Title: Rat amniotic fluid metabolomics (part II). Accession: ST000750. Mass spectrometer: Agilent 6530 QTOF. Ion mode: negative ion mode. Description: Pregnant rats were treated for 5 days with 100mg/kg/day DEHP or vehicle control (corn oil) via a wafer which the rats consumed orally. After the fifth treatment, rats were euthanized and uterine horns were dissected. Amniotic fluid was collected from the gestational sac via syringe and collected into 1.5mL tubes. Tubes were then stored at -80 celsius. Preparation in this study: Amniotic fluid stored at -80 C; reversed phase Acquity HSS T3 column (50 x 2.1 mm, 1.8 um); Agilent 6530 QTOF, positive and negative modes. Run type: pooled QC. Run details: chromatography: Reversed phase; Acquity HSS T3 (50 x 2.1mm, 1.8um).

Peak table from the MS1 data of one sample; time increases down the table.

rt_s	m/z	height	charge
1449	884.524	1.8e3	-
1449	606.509	2.1e3	-
1450	763.550	8.2e3	1
1450	841.568	9.3e3	1
1450	611.525	3.5e3	-
1451	903.541	3.2e3	1
1451	433.331	2.3e3	-
1451	909.555	2.2e3	1
1451	859.529	2.1e3	1
1451	962.537	1.9e3	1
1451	513.272	1.7e3	1
1451	831.543	1.5e3	1
1451	98.939	1.8e3	-
1451	494.272	1.5e3	-
1451	119.910	1.5e3	-
1452	134.865	2.9e3	-
1452	538.296	2.8e3	1
1452	838.559	2.2e3	1
1452	136.893	1.6e3	-
1452	255.233	4.1e3	1
1452	283.264	3.2e3	-
1452	671.501	2.1e3	1
1452	163.898	2.0e3	-
1452	134.890	2.0e3	-
1452	974.494	1.9e3	1
1452	684.409	1.7e3	1
1453	217.952	1.1e4	1
1453	844.534	1.1e4	1
1453	766.520	8.3e3	1
1453	557.458	8.3e3	-
1453	681.531	6.2e3	1
1453	906.506	4.0e3	1
1453	912.518	3.2e3	-
1453	242.943	3.0e3	-
1453	145.927	2.5e3	-
1453	688.492	2.4e3	1
1453	115.956	2.0e3	-
1453	834.517	1.9e3	-
1453	173.957	4.2e3	-
1453	379.358	2.6e3	-
